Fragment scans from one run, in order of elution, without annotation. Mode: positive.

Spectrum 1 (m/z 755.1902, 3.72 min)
[131.0524,25]
[144.1269,29]
[152.0864,27]
[167.0720,26]
[181.0573,28]
[231.1382,26]
[275.1006,25]
[333.1231,37]
[335.1820,38]
[337.1077,29]
[337.1436,100]
[337.1961,26]
[338.1351,29]
[411.2397,27]
[469.1294,28]
[534.1959,29]
[547.6686,33]
[611.9980,29]
[667.6774,40]
[690.2429,26]
[695.1504,34]
[753.2976,32]

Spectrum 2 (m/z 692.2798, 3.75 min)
[137.0607,63]
[144.0791,85]
[192.9807,60]
[254.1538,58]
[265.0869,78]
[291.0967,67]
[303.2190,68]
[337.1449,83]
[337.2070,63]
[393.6713,70]
[398.2130,75]
[436.9854,82]
[467.2649,63]
[505.0893,72]
[542.6366,75]
[550.2002,73]
[569.1911,73]
[581.3668,58]
[660.6359,87]
[668.3099,60]
[689.9149,100]
[690.4089,92]

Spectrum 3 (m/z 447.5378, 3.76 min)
[134.0904,56]
[177.1134,95]
[212.9995,95]
[243.1507,80]
[255.2622,71]
[259.0756,85]
[277.1341,56]
[287.1210,64]
[301.1089,79]
[307.1822,62]
[309.1944,69]
[358.9683,64]
[359.8926,100]
[373.2307,64]
[375.2518,75]
[386.1348,66]
[387.2500,64]
[427.2520,62]
[429.2313,62]
[431.1686,79]
[445.2986,69]
[445.9245,56]

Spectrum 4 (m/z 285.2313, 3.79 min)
[96.0569,74]
[113.0636,79]
[134.1733,67]
[135.1223,89]
[151.9612,30]
[165.1024,79]
[177.1611,36]
[199.0822,68]
[207.2076,71]
[209.2176,35]
[243.2335,53]
[245.0805,61]
[245.1117,59]
[248.0427,55]
[256.2391,100]
[258.7233,26]
[265.2555,76]
[267.2295,44]
[268.2748,42]
[269.7697,44]
[280.9435,65]
[283.1562,62]

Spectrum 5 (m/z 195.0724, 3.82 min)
[88.9802,63]
[98.9788,67]
[121.0783,69]
[131.0044,85]
[133.0669,65]
[133.9613,54]
[134.9489,81]
[140.1319,41]
[152.0593,91]
[154.9711,96]
[161.0543,96]
[165.0537,65]
[168.0636,78]
[170.9862,70]
[173.9759,56]
[175.1143,100]
[176.0318,72]
[176.9386,78]
[177.0577,24]
[177.0948,87]
[193.0774,61]
[193.1259,61]

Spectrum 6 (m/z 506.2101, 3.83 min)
[177.1080,58]
[188.1050,58]
[199.1046,55]
[199.1343,72]
[217.1522,58]
[221.1201,71]
[222.0917,76]
[227.0659,66]
[232.1262,66]
[265.0576,66]
[272.1017,55]
[319.6705,68]
[319.9124,51]
[330.1802,54]
[332.1103,53]
[354.1321,57]
[356.1084,61]
[382.1291,59]
[455.2893,57]
[470.2806,51]
[481.2621,66]
[483.9332,100]

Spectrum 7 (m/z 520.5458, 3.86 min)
[111.0813,100]
[133.0904,78]
[177.1120,68]
[181.0894,66]
[188.1079,88]
[199.1272,65]
[227.1470,90]
[229.1729,72]
[243.1517,93]
[273.0021,65]
[298.1054,76]
[322.1875,71]
[324.1336,68]
[351.8778,72]
[366.2133,76]
[433.9333,66]
[437.2351,74]
[487.3409,75]
[491.9557,81]
[498.4920,71]
[503.2574,100]
[511.9642,93]

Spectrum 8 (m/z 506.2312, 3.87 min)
[155.0976,75]
[162.0686,58]
[166.0883,97]
[212.1378,68]
[221.0847,86]
[243.1481,100]
[253.0890,82]
[265.1582,72]
[295.1169,62]
[323.2215,88]
[366.0915,62]
[379.2445,68]
[409.2728,66]
[413.1386,74]
[424.1399,68]
[428.0999,66]
[431.2430,74]
[445.2777,66]
[460.2839,71]
[485.1030,66]
[487.2487,71]
[491.3026,82]

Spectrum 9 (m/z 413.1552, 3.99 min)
[159.1134,49]
[181.0441,50]
[199.2088,55]
[229.1460,51]
[239.0714,39]
[271.1773,36]
[281.1340,45]
[296.9661,59]
[301.1334,68]
[308.9813,39]
[311.1047,41]
[326.2260,36]
[329.0860,72]
[354.6721,79]
[360.2479,38]
[367.1930,54]
[368.1164,54]
[371.0737,64]
[410.9738,55]
[411.2060,100]
[411.3447,55]
[411.3814,49]

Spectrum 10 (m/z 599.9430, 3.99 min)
[142.9422,61]
[161.0596,73]
[184.9473,76]
[219.1049,80]
[263.0984,65]
[325.1019,61]
[417.1519,100]
[418.1494,99]
[513.1721,66]
[515.2027,58]
[537.3193,62]
[551.0974,75]
[567.2184,76]
[580.4034,65]
[587.2311,68]
[592.8431,68]
[595.3848,66]
[596.3369,73]
[597.2314,59]
[597.3618,82]
[598.0097,61]
[598.3487,63]

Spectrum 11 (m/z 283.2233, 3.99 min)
[97.0366,63]
[99.0661,67]
[108.8549,100]
[121.1025,71]
[127.0895,51]
[133.0418,75]
[156.8922,59]
[159.1134,63]
[164.1528,70]
[188.0780,70]
[195.1015,62]
[222.1395,54]
[223.1015,60]
[231.0023,75]
[236.9898,49]
[241.0292,73]
[243.2370,56]
[246.2318,75]
[247.2448,63]
[249.1475,51]
[267.1572,70]
[281.1806,56]

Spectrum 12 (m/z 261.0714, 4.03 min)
[85.0087,10]
[95.0901,71]
[111.1234,95]
[131.0023,79]
[138.9872,63]
[167.2084,83]
[170.1651,59]
[177.0103,83]
[201.0893,22]
[202.1150,21]
[214.0989,100]
[219.9442,75]
[221.1148,67]
[222.1217,98]
[223.2828,78]
[238.9021,41]
[253.0955,67]
[259.1175,79]
[259.1912,57]

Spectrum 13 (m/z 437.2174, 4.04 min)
[209.0912,53]
[226.0867,40]
[237.1552,69]
[263.9447,54]
[285.1689,51]
[305.1350,72]
[315.1965,55]
[317.0505,63]
[319.1552,49]
[319.1836,62]
[322.0806,45]
[339.1651,55]
[341.2352,54]
[377.2013,56]
[381.2704,55]
[385.2792,42]
[415.1353,76]
[419.2528,49]
[421.1823,54]
[435.2022,47]
[435.2319,100]
[435.2634,60]

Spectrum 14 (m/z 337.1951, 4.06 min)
[107.1055,45]
[119.0202,34]
[135.0068,40]
[158.0182,42]
[159.0530,28]
[206.0407,32]
[218.0682,39]
[220.1360,44]
[229.9478,29]
[235.1948,25]
[243.0010,18]
[244.9935,50]
[277.1409,28]
[281.2473,32]
[318.2030,37]
[319.1551,24]
[320.1584,30]
[326.0065,32]
[335.1457,41]
[335.1856,32]
[335.2164,35]
[337.1988,100]

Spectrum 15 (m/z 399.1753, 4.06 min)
[97.1071,50]
[99.0541,53]
[132.9110,69]
[132.9890,58]
[149.0562,34]
[164.0431,70]
[181.1136,100]
[199.0767,47]
[237.0356,59]
[311.0483,56]
[325.2488,30]
[332.8799,56]
[337.1925,62]
[338.1140,81]
[346.2379,34]
[351.1429,44]
[357.3114,59]
[387.2541,88]
[392.2040,44]
[394.4141,81]
[397.2131,91]
[397.3282,62]

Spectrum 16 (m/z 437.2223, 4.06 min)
[153.0549,47]
[220.9369,38]
[230.0595,45]
[233.0816,43]
[238.0631,30]
[263.1208,29]
[301.1850,29]
[313.9435,42]
[319.1479,41]
[324.2519,32]
[327.0205,44]
[359.2475,56]
[376.1545,35]
[392.1173,32]
[398.0703,41]
[399.2384,30]
[408.0901,34]
[409.1199,36]
[414.1263,42]
[419.3667,35]
[435.2426,100]
[435.2774,58]

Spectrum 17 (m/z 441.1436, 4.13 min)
[103.1253,55]
[125.0606,75]
[147.9891,49]
[154.9514,51]
[212.1320,82]
[225.1002,58]
[265.0869,44]
[285.1216,56]
[291.1952,49]
[306.1367,68]
[339.1319,53]
[379.1476,45]
[387.2931,68]
[391.2310,55]
[397.3478,44]
[398.1574,34]
[421.2432,31]
[422.2853,29]
[436.0666,40]
[438.2468,38]
[439.2454,100]
[439.3014,38]

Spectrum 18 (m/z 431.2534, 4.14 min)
[137.1004,47]
[149.0635,46]
[182.1272,45]
[223.0953,48]
[227.1290,100]
[234.1582,43]
[262.2499,43]
[289.1782,44]
[299.0441,60]
[311.8876,52]
[341.0144,56]
[359.2586,41]
[370.8625,42]
[386.6550,46]
[397.3002,42]
[400.8383,56]
[413.1385,42]
[413.2089,89]
[413.2393,57]
[416.9738,38]
[428.2233,37]
[431.2580,55]

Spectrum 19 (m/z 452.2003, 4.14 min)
[131.0569,87]
[131.9080,76]
[138.0550,76]
[142.9432,78]
[155.1001,81]
[253.0953,76]
[256.0927,100]
[257.2308,80]
[265.1647,78]
[269.0414,81]
[291.1171,87]
[303.1289,87]
[306.1019,89]
[360.7878,80]
[364.4256,72]
[374.1924,80]
[377.1856,87]
[432.2022,94]
[433.2538,87]
[449.2522,80]
[449.7525,80]
[450.2827,96]

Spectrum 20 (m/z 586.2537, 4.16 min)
[135.1154,47]
[163.0733,54]
[177.1187,50]
[188.1160,54]
[214.1219,56]
[221.1378,47]
[232.1315,50]
[243.1590,45]
[265.1678,47]
[266.1636,51]
[276.1524,57]
[294.8535,50]
[301.8448,59]
[309.2066,56]
[324.1907,54]
[384.7242,47]
[445.5042,53]
[544.6594,48]
[570.2216,50]
[577.1901,47]
[583.3325,100]
[584.3259,48]

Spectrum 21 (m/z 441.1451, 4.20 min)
[103.0749,47]
[162.0663,47]
[177.1190,25]
[209.0798,40]
[257.9526,60]
[268.0602,29]
[272.1843,48]
[302.1704,45]
[322.9206,40]
[333.1453,56]
[379.1713,34]
[386.1275,42]
[386.2135,47]
[387.2819,38]
[397.2809,47]
[399.2944,44]
[419.2367,27]
[424.2306,67]
[426.2742,47]
[438.2837,53]
[439.1352,62]
[439.2093,100]

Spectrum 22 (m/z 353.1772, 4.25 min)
[102.0912,79]
[130.9088,57]
[132.0885,60]
[132.1297,81]
[141.9137,89]
[142.1247,64]
[147.0851,89]
[147.1189,62]
[149.0464,41]
[177.8636,23]
[191.1054,62]
[218.1776,72]
[254.1981,47]
[295.2193,100]
[309.2573,64]
[335.2183,85]
[348.3775,23]
[350.7475,72]
[351.1863,81]
[351.2285,58]
[351.2825,70]

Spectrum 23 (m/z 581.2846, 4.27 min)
[184.0794,45]
[191.0780,38]
[193.1217,36]
[243.1498,36]
[246.8220,54]
[252.0738,42]
[281.0737,41]
[289.0429,38]
[295.1545,39]
[305.1000,37]
[321.1596,39]
[407.2262,45]
[419.7783,38]
[447.2914,47]
[536.6640,43]
[549.0246,42]
[555.1030,58]
[555.1639,46]
[568.5077,53]
[570.3169,55]
[575.3035,43]
[579.3436,100]

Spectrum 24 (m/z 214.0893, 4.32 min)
[146.9985,63]
[185.1125,65]
[193.0197,62]
[193.0860,97]
[193.1248,33]
[195.0988,77]
[201.0048,100]

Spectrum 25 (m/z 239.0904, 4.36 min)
[80.0650,44]
[131.0047,98]
[137.1308,88]
[165.9680,91]
[174.9908,40]
[188.0289,53]
[205.1934,95]
[220.1362,91]
[221.2359,93]
[237.0358,100]
[239.0868,79]

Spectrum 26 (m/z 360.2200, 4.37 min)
[107.0891,54]
[119.9578,58]
[165.0182,62]
[181.0495,44]
[194.9904,59]
[209.0740,100]
[209.1143,59]
[214.9675,61]
[227.0153,49]
[243.2153,54]
[250.0718,45]
[266.9958,66]
[276.1349,61]
[283.1973,51]
[305.2325,31]
[323.1995,100]
[326.2835,49]
[327.0676,41]
[329.1294,61]
[330.8971,35]
[333.1327,75]
[343.2343,65]

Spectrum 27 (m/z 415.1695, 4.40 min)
[92.8603,100]
[97.1111,68]
[125.1009,75]
[167.1031,77]
[209.1374,79]
[227.1313,97]
[228.1351,77]
[228.2433,65]
[263.0953,72]
[264.0835,65]
[278.8333,82]
[321.1922,74]
[353.2721,70]
[353.3245,93]
[358.9613,100]
[368.9494,82]
[385.1154,68]
[397.2172,82]
[397.3048,67]
[399.2429,74]
[412.3064,77]
[413.3941,77]

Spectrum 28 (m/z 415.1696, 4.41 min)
[115.0593,58]
[125.0986,55]
[135.0116,53]
[168.0794,49]
[171.1019,76]
[173.0876,46]
[209.1252,64]
[222.0714,44]
[227.1270,90]
[228.1476,49]
[262.1020,49]
[263.0837,46]
[279.2288,41]
[313.2002,47]
[314.9742,70]
[320.9334,49]
[353.2758,73]
[357.1350,47]
[379.2450,51]
[397.2214,100]
[413.2627,58]
[413.3302,54]

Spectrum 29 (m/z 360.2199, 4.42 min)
[105.8695,44]
[164.9569,32]
[179.0922,75]
[181.0682,23]
[203.0668,51]
[223.9495,38]
[231.1778,49]
[264.0774,61]
[301.0265,27]
[301.0990,57]
[301.1957,100]
[319.1838,43]
[327.0892,48]
[333.1417,47]
[335.0039,51]
[341.2133,80]
[357.1274,59]
[357.1763,58]
[358.1473,13]
[360.2216,57]

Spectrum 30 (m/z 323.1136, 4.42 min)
[92.0796,9]
[98.9780,62]
[112.9749,57]
[160.1392,100]
[178.1188,22]
[187.1677,64]
[191.0673,28]
[193.0059,71]
[201.1261,55]
[217.1027,46]
[241.1745,83]
[247.1664,41]
[249.1538,49]
[250.9758,54]
[265.1845,65]
[265.2526,42]
[284.7995,43]
[285.2915,72]
[305.1839,57]
[307.2209,64]

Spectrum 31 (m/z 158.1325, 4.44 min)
[100.0807,84]
[128.0604,85]
[130.1223,69]
[131.1299,85]
[133.0831,100]

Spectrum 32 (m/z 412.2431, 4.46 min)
[133.0876,80]
[160.1264,75]
[181.0895,100]
[183.1330,78]
[184.0471,73]
[204.0603,84]
[245.1087,69]
[341.2350,78]
[351.2073,53]
[353.1183,80]
[357.2324,91]
[359.3228,73]
[370.9583,62]
[371.2114,75]
[372.1974,67]
[373.1924,56]
[375.1324,100]
[378.2260,89]
[393.1346,62]
[396.9077,89]
[410.2073,76]
[410.2943,71]

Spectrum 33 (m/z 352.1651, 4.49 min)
[82.0878,75]
[123.1189,61]
[131.0046,82]
[214.9704,93]
[223.1341,75]
[239.9367,55]
[250.1378,68]
[258.9669,57]
[262.9886,73]
[263.9188,61]
[275.1073,71]
[291.1716,100]
[295.1923,96]
[325.7300,27]
[347.8915,43]
[349.1992,70]
[350.2375,70]
[350.3529,73]

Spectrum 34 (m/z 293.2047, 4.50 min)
[127.1164,9]
[140.1062,10]
[142.1273,10]
[154.9342,11]
[160.1360,100]
[161.1403,20]
[173.1294,9]
[193.0888,12]
[195.0459,10]
[207.0647,13]
[209.1229,9]
[233.1152,9]
[235.1309,11]
[236.0472,12]
[238.8407,9]
[241.0940,9]
[245.1930,10]
[273.2202,12]
[276.2076,9]
[280.0973,9]
[287.1315,9]
[291.1538,9]

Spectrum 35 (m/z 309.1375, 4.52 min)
[116.1333,61]
[129.1256,51]
[164.0202,62]
[165.0924,46]
[175.1409,66]
[191.0205,47]
[227.1262,45]
[233.1577,36]
[236.9622,46]
[239.0529,78]
[246.9692,50]
[264.1064,59]
[265.1326,62]
[275.1965,59]
[276.2076,96]
[279.1223,70]
[290.2285,64]
[290.8832,57]
[293.1582,66]
[293.2024,51]
[298.0439,43]
[307.2654,100]

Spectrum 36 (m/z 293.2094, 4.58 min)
[142.1272,22]
[143.1267,19]
[155.0877,32]
[160.1353,100]
[161.1327,25]
[166.0473,26]
[195.1430,31]
[231.0021,25]
[251.0480,21]
[252.9655,20]
[255.2590,32]
[263.1046,35]
[263.1498,22]
[264.2873,35]
[265.1615,8]
[273.0415,25]
[273.2093,24]
[274.2200,21]
[277.1739,20]
[278.2284,25]
[291.1597,21]
[291.2462,26]

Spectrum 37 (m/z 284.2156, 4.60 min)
[88.9202,58]
[104.0834,53]
[130.0315,45]
[135.1201,65]
[161.9825,42]
[169.0196,56]
[193.9966,40]
[199.9677,42]
[207.0989,44]
[212.0814,52]
[236.2366,52]
[237.7315,51]
[241.0475,52]
[247.1880,60]
[249.1630,53]
[253.1270,44]
[264.1482,60]
[264.2323,40]
[266.2455,100]
[269.1589,49]
[274.0586,49]
[282.1791,49]

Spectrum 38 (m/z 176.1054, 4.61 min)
[91.0607,46]
[120.1168,50]
[129.1164,100]
[130.0633,40]
[132.0269,53]
[135.1062,35]
[141.0475,37]
[142.8398,32]
[156.0631,37]
[157.0915,48]
[158.0032,60]
[158.1158,33]
[158.9877,30]

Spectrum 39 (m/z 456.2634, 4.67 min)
[161.1303,35]
[183.0686,55]
[195.1015,35]
[221.0642,38]
[231.1324,15]
[241.0909,43]
[249.1569,44]
[251.9098,33]
[252.1088,51]
[284.1114,46]
[312.2324,34]
[372.0057,45]
[388.1320,65]
[399.1591,45]
[410.1674,35]
[423.2268,41]
[439.2810,43]
[439.3185,43]
[454.2588,100]

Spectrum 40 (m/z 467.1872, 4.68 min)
[183.0632,27]
[200.9850,25]
[245.1961,27]
[265.1488,20]
[281.8952,21]
[309.2157,17]
[328.9127,20]
[333.1852,21]
[337.1123,19]
[338.1142,22]
[349.9397,29]
[353.1896,22]
[376.9734,20]
[394.0785,24]
[405.2253,21]
[425.9619,24]
[432.2565,24]
[443.1978,24]
[446.2949,22]
[465.0656,22]
[465.2403,100]
[465.2881,22]

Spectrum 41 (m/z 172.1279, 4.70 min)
[115.9618,100]
[125.1431,75]
[126.1356,79]
[129.0125,57]
[131.9995,70]
[142.1415,93]
[148.0231,73]
[151.0747,89]
[155.0358,77]
[170.0120,80]

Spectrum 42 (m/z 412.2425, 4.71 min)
[135.0854,86]
[146.1383,66]
[151.1089,64]
[169.0843,66]
[187.1948,57]
[206.9730,64]
[236.1419,97]
[266.8460,67]
[305.2845,71]
[307.1475,59]
[323.3030,66]
[328.2344,97]
[339.2640,79]
[341.2425,64]
[342.1290,100]
[358.1771,53]
[366.9336,60]
[369.1822,69]
[373.0503,71]
[391.9283,90]
[397.2290,60]
[410.2236,67]

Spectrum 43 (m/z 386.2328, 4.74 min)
[121.1048,100]
[144.1008,61]
[196.0811,98]
[197.1498,59]
[198.9084,51]
[228.9894,44]
[237.1216,61]
[280.8839,95]
[281.0340,90]
[299.9398,67]
[301.2440,44]
[325.1737,43]
[329.2557,74]
[345.9420,57]
[347.1757,44]
[354.7209,66]
[359.4439,54]
[362.9498,59]
[368.2768,59]
[373.3465,44]
[379.8924,59]
[383.3171,51]

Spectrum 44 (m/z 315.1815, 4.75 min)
[102.0974,59]
[112.9918,41]
[175.0329,72]
[196.9711,67]
[203.9667,86]
[209.9785,69]
[214.1397,42]
[223.7917,41]
[234.8076,30]
[253.9162,44]
[254.0463,100]
[257.0046,75]
[258.2502,52]
[262.1922,73]
[269.2147,91]
[275.9365,64]
[294.6832,70]
[300.2811,63]
[313.0100,41]
[313.1544,38]
[313.2043,59]
[313.2706,86]

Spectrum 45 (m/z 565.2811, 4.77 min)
[123.0418,25]
[147.0806,30]
[152.1824,38]
[202.8940,21]
[299.0929,27]
[305.1285,27]
[307.1619,24]
[313.2956,21]
[345.1618,26]
[365.1295,25]
[370.3920,29]
[373.2123,27]
[389.1328,22]
[391.2004,21]
[460.8443,26]
[463.3039,21]
[487.0739,29]
[507.2886,21]
[518.2792,24]
[543.0875,23]
[563.3041,23]
[563.3538,100]

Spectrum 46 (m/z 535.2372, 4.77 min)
[177.0609,35]
[184.0852,36]
[236.0841,33]
[251.1309,35]
[253.9386,35]
[254.1448,58]
[274.0097,45]
[285.9528,35]
[330.9698,45]
[352.9955,43]
[355.1074,44]
[377.2095,39]
[401.2376,58]
[433.2588,33]
[435.1123,36]
[437.0197,34]
[437.9270,35]
[443.2066,36]
[451.2842,41]
[517.3033,38]
[519.3082,37]
[533.3283,100]

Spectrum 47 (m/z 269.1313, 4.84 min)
[100.0589,29]
[111.1193,43]
[140.9792,37]
[165.0055,30]
[179.1535,45]
[184.0096,30]
[191.0206,47]
[196.0534,35]
[204.0975,59]
[205.0795,34]
[211.2088,44]
[215.1487,38]
[221.1561,35]
[223.1275,37]
[229.0004,50]
[234.2317,41]
[240.1527,36]
[249.2576,47]
[251.0106,30]
[253.2192,30]
[260.1277,42]
[267.1615,100]

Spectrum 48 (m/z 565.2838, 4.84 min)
[181.9799,38]
[193.9221,37]
[201.0641,38]
[206.1238,39]
[219.8736,38]
[283.2904,38]
[299.2167,43]
[300.8989,41]
[307.1827,36]
[329.2018,46]
[338.2722,44]
[364.2212,39]
[371.1526,38]
[385.3186,48]
[389.9575,38]
[396.8766,42]
[397.8882,39]
[407.2268,40]
[486.0773,45]
[562.2061,41]
[563.2730,37]
[563.3558,100]

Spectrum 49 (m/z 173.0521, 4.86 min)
[90.9887,65]
[123.9705,79]
[128.9854,83]
[131.1504,62]
[131.8647,67]
[138.0271,100]
[148.9762,87]
[158.0808,63]
[160.1064,65]
[162.0789,85]
[162.2107,12]
[171.1165,73]

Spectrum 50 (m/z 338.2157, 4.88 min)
[135.0208,80]
[220.9193,88]
[229.0797,88]
[229.8605,100]
[250.0057,24]
[259.2938,55]
[259.3194,22]
[262.9854,82]
[274.0259,12]
[281.3076,49]
[286.9326,100]
[291.8309,76]
[295.8698,61]
[320.2263,65]
[330.2314,47]

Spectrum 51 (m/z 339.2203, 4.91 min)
[153.9204,40]
[181.1191,65]
[245.2149,45]
[248.9340,37]
[279.0426,61]
[295.9964,37]
[307.9818,36]
[308.0935,25]
[328.7468,69]
[337.0962,100]
[337.1891,27]
[339.2166,60]

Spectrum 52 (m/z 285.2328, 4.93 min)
[89.8628,9]
[97.0698,58]
[106.0414,55]
[113.9987,61]
[115.0379,55]
[123.0858,72]
[149.1316,53]
[194.0025,55]
[206.9072,48]
[227.0538,67]
[233.2336,48]
[241.2392,64]
[265.2037,47]
[268.2555,58]
[268.2815,100]
[269.2635,59]
[270.2767,61]

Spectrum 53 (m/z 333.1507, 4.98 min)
[119.0420,78]
[132.9477,51]
[181.2047,76]
[217.0176,88]
[217.1202,100]
[230.9841,98]
[266.1509,80]
[272.9792,57]
[295.2402,63]
[298.2809,59]
[312.2675,55]
[315.1506,63]
[316.2849,71]
[316.7954,73]
[317.2950,78]
[331.1178,65]

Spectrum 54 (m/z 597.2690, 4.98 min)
[146.0926,100]
[162.8144,82]
[167.0875,78]
[227.1261,64]
[248.1370,65]
[260.1596,75]
[282.9486,91]
[310.2720,91]
[310.3119,85]
[311.2661,65]
[351.2139,62]
[361.0490,98]
[384.3384,64]
[411.2440,67]
[416.0076,80]
[416.9131,76]
[418.1778,84]
[449.2551,73]
[514.1687,78]
[520.1196,71]
[582.1544,75]
[594.3508,71]

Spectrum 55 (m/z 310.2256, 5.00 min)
[117.0723,77]
[140.9814,84]
[149.1268,39]
[171.1009,37]
[185.0880,68]
[187.0152,56]
[191.0259,77]
[207.0790,61]
[218.8654,67]
[227.0662,60]
[245.9976,65]
[247.3071,53]
[251.0987,98]
[254.0018,79]
[255.1257,79]
[263.1274,51]
[265.9724,79]
[267.1193,65]
[276.2009,70]
[279.1156,100]
[290.1878,95]
[304.9856,53]

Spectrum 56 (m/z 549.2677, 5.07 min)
[123.0439,43]
[133.0878,40]
[165.0923,60]
[200.1423,50]
[261.9022,52]
[279.1522,41]
[293.1343,42]
[305.1490,38]
[338.9234,45]
[348.1923,43]
[353.2307,55]
[398.9961,42]
[429.2951,38]
[443.3192,43]
[476.1340,48]
[489.1794,58]
[506.2175,53]
[509.9989,43]
[519.4890,48]
[526.5065,48]
[526.9907,56]
[547.3617,100]

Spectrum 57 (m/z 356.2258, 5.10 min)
[149.1390,56]
[159.1260,64]
[161.0950,40]
[164.9518,35]
[167.0156,45]
[170.0951,33]
[213.1828,37]
[214.1951,40]
[238.0264,38]
[245.0685,34]
[245.0996,41]
[247.0037,41]
[259.0119,39]
[297.1411,49]
[297.2052,100]
[315.9638,46]
[326.6575,50]
[331.3044,34]
[346.9681,36]
[349.1362,38]
[354.3126,35]
[356.2308,50]

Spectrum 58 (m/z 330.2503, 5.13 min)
[110.0686,27]
[138.8512,22]
[143.1183,36]
[177.7869,29]
[182.1005,22]
[194.1991,27]
[218.9537,21]
[227.2011,29]
[228.2251,23]
[230.0052,26]
[252.1277,21]
[252.2857,27]
[262.2469,26]
[264.2631,27]
[270.1394,26]
[277.2536,24]
[286.2789,22]
[289.9403,22]
[294.2794,100]
[295.2705,32]
[296.2851,21]
[303.1395,32]

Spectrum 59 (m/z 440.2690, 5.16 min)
[107.9682,89]
[147.1167,89]
[148.1152,65]
[183.0282,89]
[226.9373,73]
[307.1790,71]
[311.9125,85]
[323.1494,73]
[325.1701,74]
[331.0310,100]
[353.0251,67]
[354.8858,78]
[365.2394,78]
[378.9853,74]
[380.2648,76]
[382.2697,65]
[401.2723,80]
[402.1027,87]
[404.2564,84]
[422.3390,76]
[429.2333,95]
[438.2835,69]

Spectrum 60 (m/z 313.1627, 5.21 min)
[100.9865,71]
[118.0800,73]
[124.0325,95]
[124.0968,17]
[138.0979,71]
[174.0786,65]
[175.0250,90]
[175.8289,67]
[183.1063,71]
[214.1630,51]
[221.0376,51]
[233.0727,57]
[235.1675,46]
[239.2591,63]
[244.9905,84]
[248.9810,51]
[257.1162,59]
[283.1496,63]
[299.1305,87]
[307.1476,100]
[311.1538,62]
[311.1855,65]

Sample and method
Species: Homo sapiens
MS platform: maXis
Clinical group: healthy
Material: skin swab
Method: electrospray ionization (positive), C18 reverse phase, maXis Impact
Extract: ethanol-water (1:1)
Study: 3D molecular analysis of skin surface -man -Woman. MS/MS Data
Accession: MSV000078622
